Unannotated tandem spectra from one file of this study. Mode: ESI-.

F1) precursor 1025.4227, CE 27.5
m/z	Height
285.039	10000
135.045	9090
284.033	7932
319.138	7022
530.196	6689
1007.479	6335
119.051	6047
283.024	5900
454.304	5278
256.722	4949
571.306	4348
650.505	4307
294.008	4267
579.284	4100

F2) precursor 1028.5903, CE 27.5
m/z	Height
471.348	10000
472.353	250

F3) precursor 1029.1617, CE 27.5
m/z	Height
407.044	10000
297.041	9390
327.087	8711
312.064	1550
269.045	1160
226.027	700
117.035	380
254.022	370
178.998	290
408.048	260

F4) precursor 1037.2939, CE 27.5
m/z	Height
1037.295	10000
385.072	9678
387.051	2371
257.046	1160
211.040	1080
269.045	1010
283.025	980
473.108	710
255.030	670
429.061	660
239.035	630
343.062	590
227.035	460
213.020	450

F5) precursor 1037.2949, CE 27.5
m/z	Height
385.072	10000
1037.294	8149
387.051	2150
299.056	1670
211.040	950
283.025	880
257.046	830
239.035	770
503.120	770
343.061	640
429.061	610
227.035	560
284.033	500
253.015	490

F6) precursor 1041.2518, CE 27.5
m/z	Height
577.156	10000
337.072	3291
367.082	1790
281.082	1550
457.114	840
309.077	490
578.159	450
280.074	340
349.072	310
487.126	300
279.067	280
321.076	250
379.083	230
267.066	220

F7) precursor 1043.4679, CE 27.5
m/z	Height
524.135	10000
270.077	2300
255.067	1560
268.062	1281
242.082	1200
136.004	300
163.999	280
523.124	270
151.004	260
213.056	250
253.051	230
525.137	210

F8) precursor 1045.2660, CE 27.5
m/z	Height
297.040	10000
327.087	8530
407.044	8159
312.064	1580
269.046	1140
226.027	900
254.022	430
117.034	420
178.999	270
154.043	220

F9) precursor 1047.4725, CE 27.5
m/z	Height
541.219	10000
273.150	8198
135.045	5332
115.076	5151
521.255	4871
442.887	4819
628.284	4661
143.073	4651
211.770	4441
93.012	4141

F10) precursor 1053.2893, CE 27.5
m/z	Height
269.046	10000
445.078	4629
197.061	710
171.045	430
113.025	420
85.030	320
225.056	320
241.051	260
169.066	250
268.037	250
213.056	230
175.025	220
270.048	210
1053.292	210

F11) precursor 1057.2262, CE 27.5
m/z	Height
285.041	10000
597.125	8130
139.004	1150
111.009	960
284.033	630
119.050	450
151.004	380
223.040	340
110.001	330
166.999	280

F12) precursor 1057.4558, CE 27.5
m/z	Height
122.025	10000
468.203	8481
289.145	2410
136.040	1090
345.171	740
150.056	470
85.030	370
217.160	370
273.186	220
109.066	200

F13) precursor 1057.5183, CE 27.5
m/z	Height
379.013	10000
299.056	8579
284.033	5962
165.991	1331
110.001	960
137.996	680
79.957	240
119.050	240
212.048	240
214.027	240

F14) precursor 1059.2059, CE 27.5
m/z	Height
301.036	10000
613.120	4939
139.004	970
111.009	840
269.046	380
135.045	280
166.999	260
239.035	250
300.028	240
151.004	210

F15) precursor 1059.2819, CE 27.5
m/z	Height
297.041	10000
327.088	9351
407.044	9229
312.064	1700
269.046	1180
226.027	930
117.035	440
254.022	440
178.999	270
154.043	230
408.046	210

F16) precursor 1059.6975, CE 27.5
m/z	Height
381.192	10000
337.202	2720
319.192	1300
205.123	860
187.113	670
87.045	410
293.212	350
97.030	320
487.343	300
189.128	230
263.202	230
207.139	210
99.045	200
219.139	200

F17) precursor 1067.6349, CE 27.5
m/z	Height
325.184	10000
197.028	2159
198.036	490
183.012	480
311.169	290
309.175	240
326.188	220

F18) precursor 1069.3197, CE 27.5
m/z	Height
299.056	10000
194.994	8379
123.009	5488
99.009	4741
92.998	660
267.030	610
171.045	270

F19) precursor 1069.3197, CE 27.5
m/z	Height
299.056	10000
194.994	8379
123.009	5488
99.009	4741
92.998	660
267.030	610
171.045	270

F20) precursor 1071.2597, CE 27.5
m/z	Height
524.135	10000
255.066	8091
268.062	5259
136.004	1970
163.999	1920
546.117	1050
151.004	790
213.056	750
107.014	480
83.014	360
240.066	360
145.066	350
171.045	290
96.009	280

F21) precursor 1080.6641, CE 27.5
m/z	Height
279.233	10000
504.310	9961
561.331	2800
78.959	560
242.080	340
152.996	290
168.043	220

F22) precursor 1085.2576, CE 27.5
m/z	Height
733.193	10000
461.124	4399
435.108	3169
271.061	3010
449.124	1970
243.066	1770
297.077	1700
447.094	1300
269.082	1281
421.130	1040
909.223	830
253.051	630
229.050	610
173.061	560

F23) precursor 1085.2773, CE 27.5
m/z	Height
285.041	10000
461.073	5381
623.198	3960
161.025	2250
133.030	690
113.025	620
85.030	410
213.056	320
135.045	290
239.035	290
185.061	210
119.050	200

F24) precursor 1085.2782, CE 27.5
m/z	Height
285.041	10000
461.073	3931
623.198	2490
139.004	1340
161.025	1300
111.009	1070
119.050	540
151.004	430
133.030	410
223.040	360
166.999	350
113.025	330
95.014	240
135.045	240

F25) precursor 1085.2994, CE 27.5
m/z	Height
301.035	10000
477.068	2629
111.009	760
139.004	750
113.025	450
166.999	400
85.029	260
135.045	260
175.025	250
343.046	200

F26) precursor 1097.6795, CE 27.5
m/z	Height
279.233	10000
504.310	7568
78.959	540
578.349	300
242.081	250

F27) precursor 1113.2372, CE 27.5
m/z	Height
285.041	10000
461.073	3459
139.004	930
111.009	730
119.050	420
151.004	290
166.999	290
223.040	280
113.025	200

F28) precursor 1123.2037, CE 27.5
m/z	Height
395.008	10000
315.051	8940
300.028	5972
165.991	1479
110.001	1090
139.004	580
137.996	520
135.045	400
111.009	370
79.957	340
134.038	310
153.020	300

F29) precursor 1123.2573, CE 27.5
m/z	Height
313.072	10000
283.025	5601
298.048	3501
164.983	860
255.030	860
136.988	350
297.040	260
355.082	210
180.007	200

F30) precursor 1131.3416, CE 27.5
m/z	Height
285.041	10000
461.073	5498
625.271	1591
583.261	1450
565.250	800
213.056	740
113.025	520
187.040	460
85.030	390
241.051	360
101.025	300
284.033	270
89.025	250
185.061	250

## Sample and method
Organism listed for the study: Scutellaria barbata
Acquired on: Q Exactive
Data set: Reference metabolome of Scutellaria barbata, several tissues, redundant spectra removed
